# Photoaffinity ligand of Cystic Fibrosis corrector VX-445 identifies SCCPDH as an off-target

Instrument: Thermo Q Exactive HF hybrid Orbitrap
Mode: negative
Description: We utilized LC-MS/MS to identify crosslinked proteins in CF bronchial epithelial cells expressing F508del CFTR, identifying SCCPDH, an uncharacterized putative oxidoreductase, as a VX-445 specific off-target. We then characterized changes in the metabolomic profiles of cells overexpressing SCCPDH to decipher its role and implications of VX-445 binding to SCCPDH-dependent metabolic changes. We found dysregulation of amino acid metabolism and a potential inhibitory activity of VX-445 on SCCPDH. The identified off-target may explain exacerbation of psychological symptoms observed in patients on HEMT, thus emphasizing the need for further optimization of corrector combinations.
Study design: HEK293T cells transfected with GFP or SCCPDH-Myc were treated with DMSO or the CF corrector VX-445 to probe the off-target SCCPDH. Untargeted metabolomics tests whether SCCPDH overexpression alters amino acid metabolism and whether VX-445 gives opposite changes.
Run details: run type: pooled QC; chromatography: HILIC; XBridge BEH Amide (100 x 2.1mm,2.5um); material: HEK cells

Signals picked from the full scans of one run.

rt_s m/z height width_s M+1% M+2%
308 295.947 3.2e4 6 - -
309 196.022 2.0e5 7 8 -
309 185.993 6.7e4 7 - -
309 164.835 5.9e4 7 - -
309 187.860 3.0e4 7 - -
310 162.838 1.6e5 8 - -
310 160.841 1.6e5 8 - -
313 361.107 4.0e4 4 - -
313 344.005 2.8e4 6 - -
313 187.037 8.6e4 12 - -
313 102.956 3.2e4 6 - -
314 282.084 1.3e5 6 - -
314 276.018 9.0e4 6 - -
314 197.066 8.8e4 15 - -
314 198.074 8.4e4 6 - -
314 146.965 4.6e4 5 - -
314 151.060 1.2e5 8 - -
314 217.029 9.0e4 5 - -
314 429.094 3.0e4 4 - -
314 350.072 3.3e4 4 - -
314 248.960 3.0e4 6 - -
314 242.052 4.9e4 6 - -
315 231.023 8.6e4 2 - -
315 293.049 4.1e4 6 - -
315 74.025 3.8e4 3 - -
316 326.109 1.8e5 3 10 -
316 214.033 1.3e5 3 - -
316 116.035 9.5e4 3 - -
316 128.959 8.4e4 1 - -
316 98.025 6.5e4 3 - -
316 315.081 6.3e4 2 - -
316 367.136 2.9e4 3 - -
317 269.088 5.1e4 4 - -
317 310.151 3.6e4 2 - -
317 179.056 1.5e5 6 7 -
317 225.061 4.3e4 6 - -
317 331.055 4.2e4 2 - -
317 208.072 3.1e4 6 - -
317 266.088 2.9e4 4 - -
318 230.007 1.2e5 4 - -
318 397.930 4.5e4 3 - -
318 107.025 3.4e4 46 - -
318 481.892 5.8e4 3 - -
318 565.853 5.0e4 3 - -
318 532.793 4.9e4 3 - -
318 214.048 4.4e4 4 - -
318 616.755 3.7e4 4 - -
318 649.815 3.4e4 3 - -
318 733.777 2.7e4 2 - -
320 835.645 3.0e4 12 - -
321 128.952 9.4e4 3 - -
321 128.950 3.5e4 3 - -
321 112.985 1.9e5 1 - -
322 929.593 9.2e4 6 - -
322 1010.556 7.0e4 8 - -
322 969.077 3.5e4 9 - -
322 926.595 1.3e5 8 - -
322 888.611 9.2e4 8 - -
322 1013.554 6.3e4 9 - -
322 128.598 4.7e4 3 - -
322 129.321 4.1e4 3 - -
322 759.173 3.9e4 8 - -
323 802.153 9.5e4 8 46 22
323 971.574 8.7e4 8 - -
323 844.134 8.1e4 8 - -
323 635.730 5.4e4 5 - -
323 971.076 4.3e4 8 - -
323 300.878 5.4e4 5 - -
323 843.135 5.3e4 8 - -
323 885.115 4.7e4 5 - -
323 70.305 3.0e4 5 - -
324 468.801 1.4e5 4 - -
324 720.687 1.0e5 7 16 23
324 719.691 9.0e4 5 - -
324 674.709 5.8e4 7 - -
324 801.154 5.4e4 8 - -
324 930.591 4.7e4 7 - -
324 1012.057 4.3e4 7 89 -
324 890.609 3.6e4 6 - -
324 758.671 1.9e5 7 - -
324 552.763 1.5e5 5 - -
324 636.725 1.3e5 5 - -
324 887.613 1.2e5 9 - -
324 804.649 1.2e5 6 - -
324 803.652 1.0e5 9 - -
324 384.839 9.4e4 5 - -
324 675.709 6.5e4 6 49 -
324 718.191 3.4e4 7 - -
324 1011.057 2.9e4 8 - -
324 172.985 2.7e4 10 - -
325 842.633 1.9e5 9 - -
325 927.594 1.9e5 9 - -
325 928.593 1.8e5 9 - -
325 886.115 6.7e4 8 88 53
325 970.077 5.6e4 5 - -
325 760.172 5.6e4 7 77 -
325 929.095 5.2e4 9 63 -
325 927.096 4.1e4 6 - -
325 972.075 2.8e4 7 - -
325 717.193 2.8e4 6 - -
326 1011.555 1.4e5 9 78 -
326 972.572 6.9e4 9 - -
326 128.932 4.9e4 5 - -
326 876.625 3.4e4 5 79 -
326 358.851 2.7e4 9 - -
326 845.631 8.3e4 8 43 -
326 928.096 5.0e4 9 - -
326 1014.553 3.0e4 8 - -
327 128.954 7.3e4 3 - -
327 845.133 4.6e4 9 - -
328 232.005 1.1e5 6 - -
328 919.606 3.0e4 11 - -
329 793.665 3.5e4 3 50 -
330 700.717 4.4e4 5 - -
330 483.889 3.3e4 4 - -
330 567.851 2.9e4 4 - -
330 784.679 3.2e4 5 - -
330 616.755 4.5e4 5 - -
331 289.102 1.2e5 5 14 -
331 532.793 6.6e4 6 11 34
331 399.928 3.2e4 6 - -
331 333.092 4.8e4 4 21 -
331 448.831 7.1e4 6 - -
332 152.986 4.1e4 5 - -
332 364.870 7.5e4 6 - -
332 280.908 6.4e4 5 - -
332 216.031 3.5e4 5 - -
333 196.946 3.1e4 5 - -
334 167.020 9.0e4 3 - -
334 348.896 3.4e4 3 - -
335 269.088 9.4e4 1 12 -
335 71.014 3.8e4 5 - -
335 328.107 3.2e4 5 - -
335 208.072 3.0e4 7 - -
335 299.121 3.5e4 4 - -
335 266.088 3.3e4 4 - -
335 119.034 3.1e4 3 - -
335 310.114 3.0e4 1 - -
335 341.039 2.8e4 3 - -
335 128.035 7.2e4 7 - -
335 469.283 3.2e4 4 - -
336 105.019 7.4e4 3 - -
336 187.072 1.6e5 4 - -
336 160.024 9.4e4 4 - -
336 203.067 8.4e4 5 - -
336 555.484 7.9e4 4 23 -
336 187.108 6.0e4 4 - -
336 259.130 3.8e4 5 - -
336 174.040 3.5e4 6 - -
336 88.040 3.1e4 4 - -
337 175.035 1.8e5 4 7 -
337 206.103 1.6e5 4 11 -
337 132.029 1.6e5 4 - -
337 385.322 9.1e4 4 15 -
337 275.089 7.7e4 4 - -
337 173.009 7.5e4 4 - -
337 173.056 6.7e4 5 - -
337 473.245 6.0e4 5 - -
337 133.013 6.0e4 5 - -
337 146.082 5.5e4 4 - -
337 220.988 5.4e4 4 - -
337 147.029 4.0e4 6 - -
337 198.991 3.6e4 3 - -
338 285.073 2.0e5 5 14 -
338 302.099 1.9e5 5 16 -
338 92.996 9.1e4 21 - -
338 154.965 7.5e4 4 - -
338 243.062 6.7e4 4 - -
338 138.970 5.7e4 4 - -
338 378.098 5.5e4 5 - -
338 101.024 5.2e4 5 - -
338 660.386 4.6e4 3 - -
338 96.960 4.6e4 4 - -
338 197.149 4.4e4 4 - -
338 289.068 3.7e4 4 - -
338 110.024 3.6e4 5 - -
338 94.981 3.1e4 4 - -
338 214.153 2.9e4 4 - -
338 367.003 2.8e4 25 - -
338 490.224 1.4e5 4 24 -
338 185.006 1.2e5 4 - -
338 106.041 6.8e4 2 - -
338 240.051 6.4e4 4 - -
338 235.004 5.7e4 5 - -
338 217.013 5.3e4 4 - -
338 191.019 4.4e4 5 - -
338 167.015 3.8e4 4 - -
338 283.147 3.0e4 5 - -
338 381.019 2.8e4 5 - -
339 304.079 6.0e4 4 - -
339 285.001 3.7e4 6 - -
339 325.065 2.9e4 7 - -
339 231.931 1.4e5 6 - -
339 96.970 6.2e4 21 - -
339 226.994 3.4e4 27 - -
339 317.006 3.1e4 7 - -
339 82.954 2.9e4 4 - -
340 188.981 1.5e5 3 - -
340 355.020 3.6e4 30 - -
340 187.941 3.6e4 6 - -
340 276.992 3.5e4 30 - -
340 342.044 9.0e4 6 - -
340 358.018 4.0e4 7 - -
340 256.059 3.9e4 6 - -
340 176.997 3.6e4 23 - -
340 116.928 3.4e4 19 - -
340 130.992 3.0e4 27 - -
340 106.041 1.1e5 2 - -
340 319.002 2.9e4 29 - -
341 132.867 1.6e5 18 - -
341 134.864 1.0e5 18 - -
341 308.998 4.3e4 33 - -
341 423.008 3.0e4 105 - -
341 136.862 5.0e4 17 - -
342 209.004 3.1e4 25 - -
344 146.938 5.3e4 30 - -
344 242.052 3.7e4 15 - -
344 190.928 9.4e4 18 - -
344 217.030 7.8e4 16 - -
344 71.014 4.7e4 12 - -
344 161.045 4.0e4 13 - -
345 269.088 8.6e4 13 - -
345 293.049 4.4e4 15 - -
345 113.024 3.1e4 18 - -
345 225.061 9.3e4 13 - -
346 144.991 3.9e4 26 - -
346 289.102 4.5e4 6 22 -
346 383.015 2.7e4 27 - -
348 102.957 3.1e4 13 - -
350 273.017 3.7e4 25 - -
350 262.002 3.0e4 12 - -
350 270.052 4.1e4 10 - -
350 174.956 4.6e4 17 - -
351 152.996 3.0e4 25 - -
353 332.016 3.2e4 6 - -
353 333.018 2.7e4 24 - -
354 241.010 3.6e4 26 - -
354 146.965 4.3e4 9 - -
354 399.096 5.5e4 3 25 -
354 300.026 3.2e4 5 - -
354 264.028 5.0e4 5 - -
354 259.001 4.6e4 27 - -
354 238.025 3.9e4 5 - -
355 360.130 5.9e4 4 - -
355 265.044 4.0e4 4 - -
355 291.007 4.6e4 29 - -
355 323.014 4.0e4 28 - -
355 170.987 4.0e4 26 - -
355 451.110 3.9e4 4 27 -
355 405.105 3.2e4 4 - -
356 172.957 6.1e4 5 - -
356 519.098 3.1e4 4 34 -
356 270.036 2.7e4 4 - -
356 316.041 1.4e5 6 14 -
356 384.029 1.4e5 3 16 -
356 129.975 5.3e4 3 - -
356 157.011 3.8e4 17 - -
356 587.086 2.9e4 3 - -
357 452.017 1.0e5 4 31 -
358 184.058 8.6e4 6 - -
358 520.004 7.1e4 4 26 -
358 587.992 6.9e4 3 20 -
358 532.047 3.4e4 6 - -
358 655.980 6.1e4 4 - -
358 723.968 5.9e4 4 23 -
358 600.035 3.9e4 4 37 -
358 736.011 3.8e4 4 - -
358 668.023 3.8e4 4 - -
358 791.955 3.2e4 4 - -
358 803.998 3.1e4 4 - -
358 659.973 3.0e4 4 - -
358 591.984 2.9e4 4 - -
359 696.449 3.3e4 4 - -
360 116.071 1.6e5 14 6 -
360 798.430 3.9e4 5 - -
360 730.442 3.8e4 3 - -
360 764.436 3.6e4 4 - -
360 828.396 3.1e4 9 - -
360 760.410 3.0e4 5 - -
360 192.109 1.1e5 8 - -
360 794.403 3.8e4 5 - -
360 866.417 3.8e4 4 - -
360 900.410 3.2e4 5 - -
360 1002.392 2.8e4 5 - -
360 832.423 3.8e4 5 - -
361 112.981 8.5e4 3 - -
361 726.415 3.5e4 6 - -
362 112.981 8.8e4 2 - -
362 112.980 1.2e5 2 - -
363 112.964 3.9e4 5 - -
363 112.978 4.7e4 3 - -
364 929.836 3.4e4 7 - -
364 725.409 1.0e5 10 - -
364 113.007 4.9e4 7 - -
364 200.998 3.4e4 2 - -
365 759.905 4.6e4 8 - -
365 968.342 3.9e4 9 - -
365 963.324 2.8e4 7 - -
365 622.892 1.4e5 10 - -
365 218.988 2.7e4 66 - -
366 793.398 1.1e5 10 - -
366 929.378 9.9e4 8 - -
366 725.943 9.6e4 11 - -
366 827.928 2.9e4 9 - -
367 759.403 1.2e5 9 - -
367 1030.818 8.8e4 8 - -
367 657.388 5.9e4 11 - -
367 974.162 4.8e4 6 - -
367 1042.498 4.6e4 8 - -
367 623.394 4.4e4 7 - -
367 895.340 4.2e4 9 86 -
367 997.318 2.9e4 4 132 -
367 928.837 2.1e5 11 - -
367 894.843 2.0e5 11 18 -
367 996.824 1.9e5 8 21 -
367 962.830 1.4e5 9 - -
367 827.394 1.3e5 9 - -
367 691.382 9.1e4 10 - -
367 725.376 9.0e4 11 110 -
367 827.352 6.4e4 8 51 -
367 521.980 6.0e4 7 - -
367 112.689 5.9e4 6 - -
367 1019.487 5.2e4 4 - -
367 113.282 5.1e4 6 - -
367 861.347 4.9e4 9 103 -
367 1042.149 3.1e4 9 - -
367 951.500 2.7e4 5 - -
368 112.981 1.8e5 6 - -
368 861.389 1.2e5 8 - -
368 112.991 1.0e5 5 - -
368 691.415 9.3e4 8 - -
368 453.993 8.4e4 8 18 -
368 759.369 7.9e4 11 66 -
368 589.969 7.9e4 9 - -
368 793.362 7.7e4 9 76 -
368 259.982 6.7e4 10 - -
368 112.965 4.0e4 4 - -
368 1036.328 2.9e4 8 - -
368 1019.835 2.7e4 7 - -
368 895.385 1.1e5 9 - -
368 182.043 8.8e4 9 - -
368 963.369 8.2e4 9 - -
368 1031.358 5.8e4 10 - -
368 793.898 4.0e4 6 - -
368 112.992 3.6e4 10 - -
368 318.018 3.0e4 9 - -
368 84.991 2.7e4 9 - -
369 112.988 1.9e5 8 - -
369 386.006 4.3e4 9 - -
369 827.893 3.8e4 10 - -
369 114.055 1.3e5 11 - -
369 793.933 8.9e4 10 27 -
369 657.956 7.9e4 11 - -
369 861.924 7.4e4 9 18 -
369 997.363 7.1e4 9 - -
369 929.910 5.2e4 11 - -
369 764.379 4.5e4 11 - -
369 657.421 3.7e4 8 - -
369 997.897 3.2e4 12 - -
369 934.885 3.1e4 8 - -
369 725.911 3.1e4 9 - -
370 934.348 3.9e4 11 - -
370 798.908 3.5e4 7 - -
370 968.878 3.2e4 9 - -
370 900.892 3.3e4 9 - -
370 696.391 3.3e4 12 - -
370 764.915 2.9e4 4 - -
371 832.367 5.5e4 12 - -
371 866.897 3.2e4 6 - -
372 803.884 5.7e4 6 - -
372 798.373 5.2e4 11 - -
372 730.385 4.9e4 4 - -
372 900.354 4.4e4 11 - -
372 79.957 4.1e4 13 - -
372 832.903 3.4e4 4 - -
372 667.908 8.3e4 7 - -
372 735.896 7.4e4 6 18 -
372 866.360 4.6e4 11 - -
372 871.871 4.0e4 6 - -
373 531.932 1.0e5 6 12 -
373 463.944 1.0e5 10 11 -
373 599.920 9.7e4 7 - -
373 152.119 6.7e4 7 - -
373 939.858 2.9e4 10 - -
373 215.159 2.1e5 7 - -
374 395.957 1.1e5 12 8 -
374 691.074 2.7e4 4 - -
374 327.970 9.6e4 13 - -
374 487.110 4.4e4 5 - -
374 555.098 4.3e4 7 - -
374 623.085 3.1e4 4 - -
374 208.072 2.9e4 24 - -
375 419.123 4.0e4 5 - -
375 163.061 4.0e4 8 - -
376 157.011 3.1e4 39 - -
377 123.901 3.0e4 11 - -
378 132.867 1.3e5 3 - -
378 271.104 8.2e4 6 12 -
378 295.065 5.8e4 8 - -
378 394.891 5.6e4 38 - -
